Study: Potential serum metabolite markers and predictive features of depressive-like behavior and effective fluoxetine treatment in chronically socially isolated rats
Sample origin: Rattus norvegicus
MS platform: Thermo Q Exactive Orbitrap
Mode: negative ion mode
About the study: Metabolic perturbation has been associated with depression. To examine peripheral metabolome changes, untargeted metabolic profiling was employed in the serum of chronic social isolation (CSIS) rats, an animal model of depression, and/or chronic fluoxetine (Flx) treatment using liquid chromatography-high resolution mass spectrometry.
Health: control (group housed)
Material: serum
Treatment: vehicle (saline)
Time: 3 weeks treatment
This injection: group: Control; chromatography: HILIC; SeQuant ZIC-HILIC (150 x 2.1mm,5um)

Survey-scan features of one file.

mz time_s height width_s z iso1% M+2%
265.1479 168 5.3e4 33 - - -
798.4190 168 4.8e4 13 - - -
119.0264 168 4.5e4 13 - - -
191.0934 168 4.4e4 10 - - -
306.2076 168 4.3e4 13 - - -
303.0180 168 4.1e4 10 - - -
199.0385 168 3.3e4 13 - - -
144.0677 168 3.2e4 13 - - -
400.0979 168 3.0e4 20 - - -
306.9951 168 2.8e4 13 - - -
174.0570 168 1.4e4 43 - - -
708.4335 171 5.8e5 13 1 36 -
243.0642 171 5.0e5 10 - - -
253.0929 171 1.8e5 13 - - -
549.3430 171 1.4e5 16 - - -
853.4062 171 1.4e5 16 1 49 -
200.0207 171 1.1e5 10 - - -
234.0622 171 1.0e5 16 - - -
203.0569 171 7.0e4 46 - - -
174.0780 171 6.5e4 33 - - -
184.0624 171 4.3e4 23 - - -
305.1049 171 4.0e4 13 - - -
231.0625 171 2.7e4 16 - - -
117.9301 171 1.9e4 46 - - -
215.0933 171 1.4e4 46 - - -
168.0311 171 1.3e4 33 - - -
163.0411 174 5.6e5 16 1 9 -
133.0307 174 5.0e5 16 1 7 -
164.0131 174 3.1e5 23 - - -
128.0407 174 3.0e5 16 - - -
178.0281 174 2.7e5 16 1 10 -
254.0130 174 2.5e5 13 - - -
347.1169 174 2.3e5 16 - - -
208.0658 174 2.2e5 20 - - -
825.3740 174 1.7e5 13 1 48 -
494.2583 174 1.6e5 16 1 34 -
247.0282 174 1.3e5 13 - - -
523.3273 174 1.1e5 16 1 35 -
255.9923 174 1.1e5 13 - - -
128.0442 174 9.6e4 23 - - -
68.2532 174 9.3e4 16 - - -
166.0100 174 8.6e4 23 - - -
149.0617 174 7.5e4 13 - - -
188.0573 174 7.0e4 23 - - -
108.0467 174 6.9e4 20 - - -
153.0205 174 6.0e4 20 - - -
736.4641 174 5.7e4 16 - - -
218.0675 174 5.4e4 29 - - -
127.9976 174 5.1e4 16 - - -
556.2991 174 5.0e4 23 - - -
79.9566 174 4.8e4 20 - - -
174.0417 174 4.6e4 16 - - -
497.2768 174 3.9e4 16 - - -
309.1740 174 3.4e4 33 - - -
339.1998 174 2.6e4 33 - - -
232.9764 174 2.6e4 23 - - -
92.9755 174 2.5e4 79 - - -
172.0413 174 2.4e4 46 - - -
199.0078 174 2.4e4 23 - - -
333.1194 174 2.2e4 16 - - -
268.9630 174 2.2e4 20 - - -
82.0303 174 1.5e4 56 - - -
464.3016 178 4.6e5 16 1 30 7
279.0597 178 2.8e5 16 1 12 -
456.0605 178 2.3e5 13 - - -
227.9612 178 1.8e5 16 - - -
484.0013 178 1.5e5 13 - - -
129.0337 178 1.4e5 20 - - -
134.8664 178 8.9e4 39 - - -
293.0778 178 7.6e4 13 - - -
263.0912 178 6.4e4 16 - - -
191.0318 178 6.3e4 23 - - -
229.0179 178 6.3e4 16 - - -
424.0322 178 5.5e4 13 - - -
96.9609 178 4.5e4 20 - - -
352.0133 178 4.3e4 13 - - -
292.1224 178 3.5e4 23 - - -
133.0470 178 3.5e4 16 - - -
364.9968 178 3.4e4 13 - - -
278.0995 178 2.8e4 20 - - -
291.9371 178 2.5e4 16 - - -
344.1446 178 2.0e4 30 - - -
273.1262 178 1.9e4 13 - - -
887.5605 178 1.7e4 32 - - -
179.0029 181 5.2e5 13 - - -
187.0256 181 4.0e5 16 - - -
164.0520 181 3.6e5 16 - - -
190.0730 181 1.7e5 13 - - -
132.8691 181 1.6e5 39 - - -
363.1663 181 1.6e5 16 - - -
162.0571 181 1.4e5 13 - - -
258.0081 181 9.3e4 13 - - -
246.0983 181 8.0e4 13 - - -
327.1083 181 5.8e4 10 - - -
162.0406 181 5.7e4 13 - - -
128.0756 181 5.6e4 16 - - -
181.0016 181 5.4e4 13 - - -
143.0361 181 5.1e4 13 - - -
277.0020 181 4.6e4 16 - - -
136.8642 181 4.0e4 39 - - -
362.0011 181 3.8e4 20 - - -
305.1242 181 3.7e4 16 - - -
232.0830 181 3.5e4 23 - - -
284.1252 181 2.8e4 10 - - -
288.8768 181 2.8e4 20 - - -
295.0335 181 2.5e4 16 - - -
289.9393 181 1.8e4 20 - - -
214.0728 181 1.4e4 16 - - -
128.0328 184 1.0e5 16 - - -
201.0888 184 1.0e5 16 - - -
237.0442 184 8.7e4 16 - - -
228.9849 184 6.6e4 16 - - -
213.0135 184 6.3e4 19 - - -
317.0435 184 6.2e4 13 - - -
254.0495 184 5.9e4 13 - - -
111.0102 184 4.3e4 16 - - -
194.0135 184 3.9e4 10 - - -
487.2374 184 2.9e4 13 - - -
173.0100 187 3.1e5 16 - - -
197.0132 187 1.8e5 16 - - -
414.0961 187 1.7e5 16 1 19 34
275.0231 187 1.4e5 16 - - -
240.0339 187 9.6e4 13 - - -
72.9932 187 6.6e4 19 - - -
230.0131 187 6.6e4 16 - - -
248.0776 187 5.4e4 16 - - -
331.0128 187 3.6e4 16 - - -
335.1712 187 3.5e4 13 - - -
152.9873 187 2.4e4 13 - - -
231.0683 187 1.7e4 19 - - -
110.9594 191 1.8e5 13 - - -
266.9944 191 1.3e5 16 - - -
228.0341 191 6.8e4 13 - - -
155.0129 191 6.7e4 16 - - -
185.9947 191 4.0e4 26 - - -
239.0775 191 3.8e4 19 - - -
428.0658 191 3.3e4 16 - - -
344.0985 191 3.2e4 10 - - -
334.0696 191 3.0e4 13 - - -
257.0126 191 2.8e4 13 - - -
104.0445 191 1.6e4 16 - - -
92.0076 191 1.0e4 16 - - -
133.9930 194 1.3e5 13 - - -
491.0323 194 1.1e5 13 - - -
513.0140 194 9.8e4 13 - - -
121.0672 194 7.0e4 23 - - -
595.3853 194 5.3e4 19 1 26 -
324.9691 194 4.4e4 13 - - -
508.0586 194 4.1e4 13 - - -
61.2542 194 1.8e4 13 - - -
206.0463 197 4.2e5 13 1 13 -
287.0231 197 1.3e5 23 - - -
197.8086 197 1.2e5 19 - - -
195.8115 197 1.1e5 23 - - -
489.0166 197 1.0e5 10 - - -
199.8057 197 7.3e4 16 - - -
112.9729 197 6.1e4 16 - - -
136.9926 197 5.7e4 16 - - -
445.1143 197 3.9e4 13 - - -
242.0227 197 2.9e4 13 - - -
157.0125 197 2.5e4 16 - - -
94.0055 197 1.3e4 16 - - -
316.7389 200 1.9e5 13 - - -
281.0890 200 9.3e4 13 - - -
217.0528 203 4.9e5 26 - - -
216.0566 203 1.1e5 23 - - -
257.0780 207 5.2e5 10 - - -
164.0364 207 3.0e5 16 - - -
200.0573 207 2.4e5 16 - - -
205.0360 207 9.5e4 10 - - -
245.1141 207 8.7e4 10 - - -
201.0890 207 7.2e4 10 - - -
181.0150 207 6.1e4 19 - - -
138.0320 207 4.3e4 36 - - -
91.9742 207 3.6e4 29 - - -
117.0207 210 5.7e5 16 - - -
145.0517 210 5.7e5 13 - - -
75.0089 210 5.3e5 16 - - -
164.0519 210 4.1e5 13 1 20 56
284.9685 210 3.8e5 16 - - -
86.0001 210 3.7e5 42 - - -
116.9299 210 3.3e5 16 - - -
323.0593 210 3.3e5 13 - - -
147.0311 210 3.2e5 19 - - -
219.0882 210 3.2e5 13 - - -
72.9932 210 3.0e5 16 - - -
230.9974 210 2.9e5 19 - - -
71.0139 210 2.9e5 16 - - -
134.0504 210 2.9e5 13 - - -
149.0465 210 2.7e5 13 - - -
177.0777 210 2.6e5 19 - - -
117.0571 210 2.5e5 16 - - -
160.0625 210 2.5e5 13 - - -
154.0157 210 2.4e5 13 - - -
579.3901 210 2.4e5 16 1 27 -
133.0155 210 2.4e5 16 - - -
216.9615 210 2.4e5 16 - - -
510.2527 210 2.4e5 13 - - -
265.1474 210 2.3e5 16 - - -
496.2733 210 2.3e5 13 1 39 -
83.0254 210 2.1e5 16 - - -
131.0361 210 2.1e5 16 - - -
165.0236 210 2.0e5 16 - - -
108.0230 210 2.0e5 13 - - -
142.0519 210 1.9e5 19 - - -
403.1972 210 1.9e5 19 - - -
345.1554 210 1.7e5 13 - - -
325.1841 210 1.7e5 19 - - -
159.0673 210 1.6e5 13 - - -
311.1684 210 1.6e5 19 - - -
144.9246 210 1.6e5 23 - - -
885.5510 210 1.5e5 16 1 46 -
253.0354 210 1.5e5 16 - - -
178.0518 210 1.5e5 13 - - -
293.1763 210 1.5e5 16 - - -
205.0723 210 1.4e5 23 - - -
73.0296 210 1.3e5 19 - - -
607.4217 210 1.3e5 23 - - -
512.2686 210 1.3e5 16 - - -
209.0675 210 1.2e5 19 - - -
173.0827 210 1.2e5 16 - - -
282.9894 210 1.1e5 10 - - -
79.9577 210 1.1e5 26 - - -
175.0620 210 1.1e5 16 - - -
453.1769 210 1.1e5 13 - - -
201.0232 210 1.1e5 10 - - -
174.0780 210 1.1e5 19 - - -
173.0463 210 1.1e5 10 - - -
688.9367 210 1.1e5 13 - - -
101.0254 210 1.0e5 23 - - -
130.9311 210 9.4e4 19 - - -
198.0234 210 9.3e4 19 - - -
162.9834 210 9.3e4 23 - - -
551.3577 210 7.9e4 10 - - -
140.0364 210 7.8e4 23 - - -
151.0412 210 7.6e4 16 - - -
105.0205 210 7.0e4 19 - - -
425.1822 210 6.9e4 26 - - -
231.0881 210 6.8e4 19 - - -
857.5199 210 6.8e4 19 - - -
179.0358 210 6.6e4 13 - - -
567.3541 210 6.4e4 13 - - -
191.0569 210 6.1e4 26 - - -
174.0416 210 6.1e4 16 - - -
122.0009 210 5.3e4 19 - - -
158.0833 210 5.3e4 23 - - -
101.9348 210 4.8e4 19 - - -
134.0008 210 4.2e4 49 - - -
100.0050 213 5.7e5 16 - - -
91.0043 213 4.6e5 36 - - -
96.9610 213 4.5e5 13 - - -
79.9566 213 4.4e5 13 - - -
99.0097 213 3.4e5 13 - - -
119.0319 213 2.6e5 19 - - -
100.9346 213 2.5e5 52 - - -
171.9836 213 2.4e5 13 - - -
162.0570 213 2.3e5 16 - - -
267.0724 213 2.0e5 13 - - -
297.0048 213 2.0e5 13 - - -
89.0023 213 1.9e5 19 - - -
593.3695 213 1.9e5 13 - - -
163.0623 213 1.8e5 16 - - -
203.0570 213 1.7e5 16 - - -
195.0670 213 1.6e5 10 - - -
130.0522 213 1.4e5 13 - - -
268.9969 213 1.2e5 16 - - -
79.9552 213 1.2e5 16 - - -
115.9221 213 1.1e5 205 - - -
203.0026 213 1.0e5 26 - - -
131.0725 213 9.7e4 16 - - -
187.0984 213 9.2e4 19 - - -
135.9722 213 8.8e4 26 - - -
89.0336 213 8.3e4 19 - - -
147.0675 213 7.7e4 16 - - -
155.8752 213 7.3e4 39 - - -
218.9620 213 6.7e4 29 - - -
221.0119 213 6.6e4 23 - - -
166.0156 213 6.5e4 19 - - -
82.9464 213 6.0e4 26 - - -
193.0514 213 5.8e4 26 - - -
109.0308 213 5.7e4 23 - - -
157.8724 213 5.6e4 26 - - -
183.0055 213 5.4e4 26 - - -
143.0360 213 4.6e4 23 - - -
210.0086 216 5.2e5 13 - - -
122.9771 216 4.9e5 23 - - -
118.9054 216 4.2e5 26 - - -
116.9085 216 3.8e5 26 - - -
218.9967 216 3.7e5 13 - - -
66.0097 216 1.4e5 193 - - -
96.0100 216 1.2e5 42 - - -
135.0296 216 6.3e4 29 - - -
135.8959 216 4.2e4 26 - - -
114.0210 216 4.0e4 23 - - -
137.0366 216 3.8e4 23 - - -
287.0579 220 4.5e5 13 - - -
134.8959 220 4.3e5 13 - - -
456.9518 220 2.0e5 10 - - -
257.0415 220 1.6e5 10 - - -
136.8928 220 9.6e4 29 - - -
160.8980 223 6.2e4 16 - - -
185.0230 226 5.4e5 16 - - -
289.0023 226 3.7e5 26 - - -
187.0201 226 1.8e5 16 - - -
160.9924 226 1.2e5 13 - - -
89.0209 226 9.0e4 13 - - -
301.9587 226 6.9e4 13 - - -
150.0332 226 4.2e4 16 - - -
190.0187 226 4.1e4 16 - - -
249.0075 226 3.3e4 23 - - -
252.0363 226 2.9e4 16 - - -
190.0730 226 2.5e4 16 - - -
205.0360 226 2.4e4 23 - - -
162.8402 226 2.2e4 13 - - -
116.0367 229 2.1e5 13 - - -
239.0776 229 1.4e5 16 - - -
230.0131 229 1.4e5 23 1 9 -
257.0781 229 1.2e5 13 - - -
74.0249 229 1.1e5 16 - - -
197.8086 229 8.6e4 16 - - -
195.8115 229 7.7e4 16 - - -
181.0186 229 7.2e4 20 - - -
98.0257 229 7.1e4 13 - - -
144.0677 229 6.7e4 16 - - -
208.0330 229 5.0e4 13 - - -
357.0827 229 4.8e4 16 - - -
84.0460 229 4.1e4 13 - - -
308.1173 229 4.0e4 16 - - -
104.0365 229 3.6e4 13 - - -
306.1014 229 3.0e4 36 - - -
259.9869 229 2.3e4 20 - - -
114.0257 229 2.3e4 26 - - -
170.0468 229 2.3e4 13 - - -
289.1404 229 2.0e4 13 - - -
119.9483 229 1.9e4 13 - - -
244.0635 233 3.0e5 16 1 9 -
212.0418 233 1.9e5 16 - - -
88.0411 233 1.8e5 10 1 13 -
132.8691 233 1.7e5 72 - - -
274.0740 233 7.9e4 16 - - -
150.0363 233 7.3e4 13 - - -
243.0671 233 6.6e4 16 - - -
302.0742 233 6.6e4 13 - - -
304.0844 233 5.8e4 13 - - -
251.0523 233 3.1e4 10 - - -
420.0784 233 2.9e4 16 - - -
135.0312 233 2.7e4 20 - - -
233.0475 233 2.1e4 13 - - -
281.0877 233 1.8e4 29 - - -
292.0861 233 1.7e4 36 - - -
314.1096 233 1.6e4 13 - - -
150.9927 233 9.5e3 23 - - -
186.0464 236 3.8e5 36 1 9 28
89.0223 236 2.7e5 69 - - -
277.0735 236 2.4e5 20 1 9 -
124.9853 236 1.7e5 13 - - -
202.0729 236 8.1e4 16 - - -
248.0774 236 6.1e4 13 - - -
320.0735 236 5.6e4 13 - - -
248.9219 236 5.3e4 26 - - -
204.0882 236 4.8e4 16 - - -
167.0238 236 3.5e4 13 - - -
173.0271 236 3.1e4 49 - - -
122.8956 236 2.7e4 23 - - -
124.0416 236 2.5e4 20 - - -
210.0262 236 2.1e4 26 - - -
260.0234 236 2.1e4 20 - - -
159.8879 236 1.9e4 20 - - -
370.1349 236 1.7e4 13 - - -
223.0093 236 1.6e4 16 - - -
112.0418 236 1.6e4 13 - - -
273.0776 236 1.5e4 13 - - -
116.9222 236 9.9e3 43 - - -
194.0429 239 5.7e5 16 - - -
131.0475 239 5.6e5 13 1 6 -
265.0677 239 3.8e5 16 1 9 -
246.0668 239 3.1e5 29 1 11 36
216.0566 239 2.7e5 36 1 4 31
347.0848 239 1.9e5 13 - - -
307.0841 239 1.5e5 20 1 11 -
372.1775 239 9.8e4 23 1 19 -
137.0368 239 7.2e4 16 - - -
233.0128 239 6.2e4 26 - - -
276.0772 239 5.7e4 23 - - -
232.0877 239 5.7e4 13 - - -
196.0458 239 5.5e4 29 - - -
306.0879 239 3.9e4 20 - - -
302.0146 239 3.5e4 13 - - -
261.0786 239 3.2e4 59 - - -
85.0300 239 3.0e4 46 - - -
231.0685 239 2.9e4 36 - - -
298.0779 239 2.8e4 23 - - -
439.2254 239 2.7e4 20 - - -
253.0195 239 2.2e4 33 - - -
275.0575 239 2.2e4 39 - - -
61.9822 239 2.0e4 13 - - -
221.0783 239 1.8e4 13 - - -
291.0894 239 1.6e4 23 - - -
186.9152 239 1.2e4 13 - - -
349.1361 239 1.0e4 13 - - -
